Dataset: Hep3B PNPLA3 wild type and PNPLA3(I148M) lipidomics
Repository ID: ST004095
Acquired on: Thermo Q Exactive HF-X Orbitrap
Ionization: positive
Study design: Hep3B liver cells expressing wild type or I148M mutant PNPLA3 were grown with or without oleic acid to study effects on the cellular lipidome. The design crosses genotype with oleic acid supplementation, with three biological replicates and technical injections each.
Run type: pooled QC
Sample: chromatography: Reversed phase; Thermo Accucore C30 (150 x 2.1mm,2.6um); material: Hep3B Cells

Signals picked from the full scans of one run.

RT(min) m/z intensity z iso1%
15.84 1365.8994 7.5e5 1 63
15.84 647.5609 7.2e5 - -
15.86 766.6555 4.4e6 1 55
15.86 690.6037 2.6e6 1 48
15.86 872.6404 1.6e6 1 55
15.86 626.5721 1.0e6 1 53
15.86 339.2893 6.7e5 - -
15.86 605.5121 6.6e5 - -
15.86 711.5324 6.0e5 - -
15.87 806.6484 4.8e6 1 49
15.87 695.5590 1.6e6 1 37
15.87 631.5273 1.5e6 1 40
15.89 1178.8133 7.9e5 1 86
15.90 716.6184 4.2e6 1 66
15.90 721.5744 2.1e6 1 52
15.90 737.5479 9.6e5 1 60
15.96 838.6299 2.2e6 1 52
15.96 877.6450 8.5e5 - -
15.98 824.6525 4.4e6 1 49
15.98 819.6537 9.4e5 - -
15.98 876.6461 9.2e5 - -
15.99 839.7002 4.6e6 - -
15.99 844.6695 3.1e6 1 22
15.99 246.1012 1.2e6 - -
16.01 864.6460 1.9e6 1 52
16.01 806.6065 6.0e5 1 56
16.04 840.7029 2.5e6 1 28
16.04 787.7539 9.0e5 1 49
16.05 850.6688 3.0e6 - -
16.05 482.4051 1.4e6 - -
16.05 615.5801 8.2e5 - -
16.06 1145.3477 1.1e6 1 94
16.06 1144.3474 9.6e5 - -
16.08 1356.9094 2.7e6 1 85
16.09 616.6031 6.8e6 1 47
16.09 1339.8828 4.5e6 1 75
16.09 678.6506 1.9e6 1 47
16.09 1361.8650 1.6e6 1 91
16.09 672.5682 8.5e5 1 51
16.11 593.5979 3.8e6 1 43
16.11 851.6741 1.7e6 - -
16.11 1470.4133 1.5e6 1 104
16.11 792.6369 1.1e6 - -
16.11 1469.4132 9.4e5 - -
16.13 794.6055 6.9e5 1 36
16.14 1152.7980 4.1e6 1 58
16.14 810.6853 3.4e6 1 64
16.14 892.6789 3.4e6 1 57
16.14 832.6634 2.4e6 1 50
16.15 790.6311 8.1e6 1 54
16.15 598.5926 7.8e5 1 42
16.15 716.6205 7.7e5 - -
16.17 1162.8186 2.6e6 1 63
16.17 850.6298 1.3e6 - -
16.17 690.6028 1.2e6 - -
16.17 695.5580 1.1e6 1 55
16.17 691.6076 8.5e5 1 18
16.18 707.6061 1.8e6 - -
16.18 742.6344 8.3e5 - -
16.18 743.6391 6.6e5 1 28
16.21 669.5430 1.2e6 1 54
16.21 664.5876 9.5e5 - -
16.21 685.5168 6.2e5 1 57
16.23 798.6305 1.4e6 1 25
16.23 1027.9127 1.2e6 1 86
16.23 747.6631 6.5e5 - -
16.24 729.6604 2.6e6 - -
16.24 794.6412 6.4e5 1 38
16.26 792.6719 3.5e6 1 75
16.26 819.6874 1.1e6 1 54
16.27 797.6264 2.4e6 - -
16.29 816.7000 8.1e6 1 28
16.29 608.5978 2.2e6 1 45
16.29 766.6557 2.2e6 1 64
16.29 771.6105 1.4e6 1 61
16.29 682.6116 8.8e5 - -
16.29 642.6192 7.9e5 1 43
16.29 384.3254 7.2e5 - -
16.29 493.3888 6.5e5 - -
16.29 813.5966 5.9e5 1 55
16.29 740.6392 5.9e5 1 68
16.30 980.2784 7.0e6 - -
16.30 981.2791 7.0e6 1 95
16.30 590.5871 2.1e6 1 42
16.30 630.5797 2.1e6 1 46
16.30 1008.2893 9.8e5 1 67
16.30 660.6292 9.8e5 1 41
16.30 1007.2892 8.9e5 - -
16.30 813.6123 7.4e5 - -
16.30 508.5455 6.1e5 1 54
16.33 837.6782 1.5e6 - -
16.33 800.6160 1.3e6 - -
16.33 1280.3334 8.6e5 1 77
16.35 866.6630 1.0e6 - -
16.35 814.6211 6.9e5 - -
16.35 572.5767 6.1e5 - -
16.35 721.5765 6.1e5 1 44
16.36 716.6188 1.1e6 - -
16.36 1000.9018 7.8e5 - -
16.36 956.8755 7.3e5 - -
16.38 990.7444 1.1e6 1 69
16.38 986.8856 7.1e5 - -
16.39 939.8486 3.7e6 1 76
16.39 852.6430 1.1e6 1 54
16.39 919.8799 8.1e5 1 61
16.39 663.5199 7.3e5 - -
16.39 903.8195 6.9e5 - -
16.39 867.6666 6.2e5 - -
16.41 313.2735 4.6e6 1 20
16.41 846.6225 2.4e6 1 46
16.41 842.7110 7.4e5 1 49
16.41 1177.8294 6.5e5 1 82
16.41 813.7747 6.2e5 - -
16.42 1294.1121 7.5e6 1 81
16.42 1153.8297 6.3e6 1 64
16.42 1158.7850 3.8e6 1 73
16.42 1289.1577 1.9e6 1 81
16.42 693.6133 1.5e6 1 35
16.44 1320.1273 7.5e6 1 88
16.44 832.6211 2.1e6 1 66
16.44 649.5767 2.0e6 1 37
16.44 632.6335 1.9e6 1 60
16.44 1118.7922 1.9e6 1 66
16.44 868.6786 1.8e6 1 54
16.44 1315.1736 1.7e6 1 104
16.44 815.6373 1.3e6 - -
16.44 650.6416 8.4e5 1 36
16.44 1336.1003 7.3e5 1 107
16.44 703.6544 6.0e5 - -
16.45 699.6037 1.8e6 - -
16.45 722.6287 7.3e5 - -
16.47 648.6285 2.5e6 1 47
16.47 630.6183 1.9e6 1 45
16.47 1263.1421 1.1e6 - -
16.47 670.6087 7.6e5 - -
16.48 798.6818 6.2e6 1 56
16.48 1268.0966 5.0e6 1 87
16.48 780.6712 1.9e6 1 53
16.48 841.7142 6.7e5 - -
16.50 616.6029 7.3e6 1 47
16.50 579.5348 5.1e6 1 37
16.50 1216.0654 3.3e6 1 89
16.50 635.5014 2.9e6 1 42
16.50 656.5955 2.6e6 - -
16.50 830.7079 1.8e6 1 37
16.50 820.6620 1.4e6 1 51
16.50 1237.1261 1.3e6 1 72
16.50 902.8175 1.0e6 - -
16.50 1211.1105 7.5e5 1 91
16.50 678.6510 7.1e5 - -
16.51 605.5504 6.1e6 1 42
16.51 1242.0814 5.5e6 1 87
16.51 790.6865 2.6e6 1 28
16.51 647.5495 1.4e6 - -
16.51 1264.1447 1.0e6 1 50
16.51 352.2457 8.1e5 - -
16.51 965.8642 7.5e5 1 86
16.51 854.7079 6.4e5 - -
16.51 1258.0557 6.4e5 1 74
16.51 623.5612 6.1e5 - -
16.53 661.5168 4.6e6 1 43
16.56 732.5893 6.5e5 1 56
16.57 826.6305 1.2e6 1 43
16.61 1516.4209 6.5e6 1 143
16.61 758.6061 1.8e6 1 53
16.61 692.6185 1.3e6 1 46
16.61 1543.4321 1.1e6 1 148
16.61 697.5742 7.9e5 1 55
16.62 580.6027 3.1e6 1 45
16.64 684.6511 6.9e5 - -
16.65 850.6295 9.3e5 1 60
16.65 856.6787 7.7e5 1 48
16.65 826.6679 6.6e5 - -
16.65 777.7796 6.0e5 - -
16.67 1318.2330 7.3e6 1 91
16.67 686.5850 4.4e6 1 52
16.67 1296.2510 3.3e6 1 84
16.67 612.6080 3.2e6 1 42
16.67 974.7502 2.9e6 1 62
16.67 654.6125 1.6e6 1 53
16.67 676.6714 1.5e6 1 45
16.67 1218.3659 1.3e6 1 108
16.67 264.2685 1.1e6 - -
16.67 706.6815 1.1e6 - -
16.67 1302.2439 1.1e6 1 112
16.67 707.7036 9.5e5 1 49
16.68 654.6395 7.0e5 1 33
16.71 808.6214 2.2e6 1 56
16.71 985.9089 1.4e6 1 44
16.73 1011.9172 2.3e6 1 88
16.73 989.8622 1.6e6 1 75
16.73 838.6313 1.4e6 1 55
16.73 1026.9462 7.3e5 - -
16.73 810.6825 7.1e5 - -
16.74 947.9114 3.3e6 1 65
16.77 823.6667 1.6e6 1 59
16.79 730.6602 1.1e6 - -
16.79 760.6206 6.0e5 1 42
16.80 838.7125 2.2e6 1 59
16.80 860.6948 6.1e5 1 62
16.82 628.5998 2.6e6 1 49
16.82 650.6567 1.6e6 1 40
16.83 666.6524 4.6e6 1 41
16.83 1266.2016 1.2e6 1 101
16.83 586.5924 9.9e5 1 37
16.83 634.6132 6.8e5 1 41
16.85 660.5693 2.0e6 1 39
16.85 674.6455 1.3e6 1 52
16.85 696.6262 9.5e5 1 38
16.85 656.6343 9.5e5 1 45
16.85 1352.3515 9.3e5 1 105
16.85 697.6613 6.7e5 1 49
16.91 850.6290 8.2e5 1 43
16.91 1102.8049 7.5e5 - -
16.93 1054.2972 3.7e6 1 104
16.94 636.6291 1.1e6 - -
16.96 662.6446 6.2e5 - -
16.97 800.6509 9.4e5 - -
16.97 751.5636 6.7e5 1 59
16.99 708.6097 1.3e6 1 27
17.02 1590.4397 5.7e6 1 146
17.02 876.6474 3.3e6 1 61
17.02 1618.4526 1.2e6 1 146
17.02 1617.4510 6.9e5 - -
17.04 834.6792 7.9e6 1 60
17.06 684.6119 1.3e6 - -
17.06 654.6384 1.0e6 1 44
17.06 1367.9129 6.9e5 1 63
17.08 692.6664 8.1e6 1 43
17.08 1318.2330 2.5e6 1 97
17.08 686.5851 2.5e6 1 44
17.08 612.6083 1.5e6 1 47
17.08 706.6817 6.9e5 - -
17.08 1296.2516 6.3e5 1 93
17.09 876.6860 1.3e6 1 55
17.09 383.3307 8.2e5 - -
17.11 802.6320 7.1e6 1 50
17.14 863.6987 6.4e5 - -
17.15 1293.3859 1.4e6 1 102
17.15 1292.3857 9.5e5 - -
17.17 1028.7893 6.8e5 1 60
17.18 723.6017 4.4e6 - -
17.18 217.1047 6.9e5 - -
17.20 745.6566 6.1e6 1 47
17.20 662.6446 2.1e6 1 53
17.20 644.6342 1.7e6 1 48
17.20 684.6240 1.6e6 - -
17.20 624.6289 1.2e6 1 37
17.20 727.5637 1.0e6 1 58
17.24 870.6944 7.9e6 1 59
17.24 844.6791 6.9e6 1 52
17.24 776.6528 2.0e6 1 54
17.26 650.6427 1.1e6 1 50
17.30 1011.9170 4.9e6 1 83
17.30 984.9058 4.6e6 1 80
17.30 1026.9460 1.2e6 - -
17.30 878.6593 1.2e6 1 59
17.30 1426.3712 1.0e6 1 125
17.30 1025.9326 8.6e5 - -
17.32 947.9111 5.4e6 1 66
17.32 989.8613 3.5e6 1 74
17.32 703.5681 1.0e6 1 57
17.32 847.6775 9.9e5 - -
17.32 874.6557 8.5e5 - -
17.32 803.6726 7.3e5 - -
17.32 698.6086 7.2e5 - -
17.33 369.3514 1.9e6 1 29
17.33 701.5484 9.4e5 - -
17.33 725.6098 7.9e5 1 45
17.33 696.5929 6.9e5 1 65
17.35 668.6549 7.1e5 1 38
17.35 905.6705 6.9e5 1 52
17.36 620.6329 3.5e6 1 46
17.36 1164.8339 1.9e6 1 77
17.36 878.7000 8.0e5 1 61
17.36 642.6159 6.5e5 1 46
17.38 1665.4595 7.2e6 1 114
17.38 1664.4586 4.1e6 - -
17.38 852.6844 3.4e6 1 55
17.38 1692.4694 8.3e5 1 157
17.38 822.5516 6.3e5 - -
17.38 808.9323 6.3e5 - -
17.39 680.6667 2.6e6 - -
17.39 920.7083 1.0e6 1 62
17.41 828.6459 1.3e6 1 57
17.41 674.5830 1.3e6 1 41
17.41 234.0972 7.6e5 - -
17.41 797.6897 6.0e5 - -
17.42 1128.3152 2.9e6 1 112
17.42 624.6281 7.0e5 1 50
17.45 1283.1578 7.6e6 1 93
17.45 668.6177 2.6e6 - -
17.45 1310.1682 2.1e6 1 110
17.45 1288.1123 1.9e6 1 100
17.45 673.5742 1.7e6 - -
17.45 395.3519 1.3e6 1 22
17.45 339.2892 8.3e5 - -
17.45 1325.1966 7.3e5 1 72
17.47 694.6342 4.9e6 1 50
17.47 699.5905 3.8e6 1 46
17.47 1246.1623 2.4e6 1 87
17.47 269.2263 1.7e6 1 24
17.47 715.5627 1.2e6 - -
17.47 600.6082 1.1e6 1 50
17.48 834.7168 6.9e5 1 79
17.50 865.6894 7.2e5 1 60
17.50 720.6520 6.0e5 1 59
17.51 902.8167 1.3e6 1 66
17.51 876.8010 1.2e6 1 64
17.51 826.7130 7.5e5 - -
17.51 860.7342 7.3e5 1 86
17.51 724.6593 7.0e5 - -
17.53 995.9110 6.6e5 1 82
17.54 656.6317 2.1e6 1 44
17.54 818.6624 1.4e6 1 50
17.54 678.6878 1.2e6 1 45
17.56 1367.4052 1.5e6 1 108
17.56 1366.4038 9.4e5 - -
17.57 647.5586 1.2e6 1 49
17.57 642.6034 6.1e5 1 54
17.59 662.6444 1.2e6 - -
17.60 673.5743 1.4e6 - -
17.60 644.6342 8.8e5 1 50
17.62 854.6588 1.2e6 1 55
17.62 816.6504 1.1e6 1 68
17.63 894.6917 1.1e6 1 63
17.65 676.6604 5.9e6 1 47
17.65 720.6976 1.1e6 1 45
17.66 698.6424 4.8e6 1 54
17.66 658.6496 4.8e6 1 46
17.66 822.6736 2.7e6 1 53
17.68 1501.3900 1.3e6 1 114
17.68 1500.3894 8.0e5 - -
17.68 893.7209 6.4e5 - -
17.70 608.6341 6.9e6 1 45
17.70 1739.4784 4.7e6 1 128
17.70 1738.4776 2.5e6 - -
17.70 630.6161 1.5e6 1 44
17.70 1766.4902 7.5e5 1 128
17.70 652.6733 7.4e5 1 41
17.74 747.6626 8.3e5 - -
17.74 638.6473 6.9e5 1 55
17.74 736.6446 6.0e5 1 55
17.79 1030.8047 1.2e6 1 73
17.83 1056.8202 3.7e6 1 63
17.83 603.5342 1.3e6 1 42
17.85 1203.3352 6.0e6 1 100
17.85 1202.3343 4.7e6 - -
17.85 856.6772 1.2e6 1 59
17.85 1229.3451 6.1e5 1 120
17.86 1322.2637 3.8e6 1 93
17.86 688.6005 2.7e6 1 61
17.86 614.6234 2.5e6 1 50
17.86 862.7492 2.0e6 1 73
17.86 1300.2821 2.0e6 1 91
17.86 656.6293 2.0e6 1 48
17.86 678.6870 1.9e6 1 40
17.86 383.3305 1.3e6 - -
17.86 264.2684 9.7e5 - -
17.86 1306.2715 8.7e5 1 73
17.86 708.6971 8.2e5 - -
17.86 709.7194 6.1e5 - -
17.88 829.7168 4.0e6 1 50
17.88 836.7331 1.8e6 1 57
17.88 867.7046 9.3e5 1 54
17.89 840.7286 3.2e6 - -
17.89 822.7184 8.0e5 1 76
17.91 1440.4233 9.3e5 1 124
17.94 762.6608 6.2e5 1 53
17.95 735.5694 1.3e6 1 50
17.97 1812.4976 2.1e6 1 174
17.97 721.5800 6.8e5 1 52
18.00 838.6911 1.2e6 1 51
18.01 869.7199 7.6e5 1 30
18.03 1574.4072 7.8e5 1 141
18.05 852.6447 7.1e5 1 65
18.06 271.1515 1.3e6 - -
18.06 676.6606 8.6e5 1 52
18.06 698.6424 6.6e5 1 67
18.06 658.6491 6.3e5 1 46
18.08 995.9111 1.5e6 1 68
18.08 664.6625 7.2e5 - -
18.09 943.7366 6.9e5 - -
18.11 888.7648 1.2e6 1 70
18.11 217.1046 8.1e5 - -
18.12 914.7231 8.1e5 1 51
18.12 1362.9440 6.7e5 1 92
18.14 622.6496 1.9e6 1 48
18.15 795.6284 6.6e6 1 61
18.15 839.6637 4.0e6 1 67
18.15 817.6101 3.8e6 1 65
18.15 652.6601 1.5e6 1 51
18.15 711.5688 1.4e6 1 53
18.15 833.5843 1.2e6 1 56
18.15 868.6775 1.1e6 - -
18.15 796.6983 7.7e5 1 40
18.15 854.6985 6.4e5 1 72
18.17 855.7432 8.5e5 1 57
18.19 890.7800 5.0e6 1 78
18.19 895.7360 2.8e6 1 60
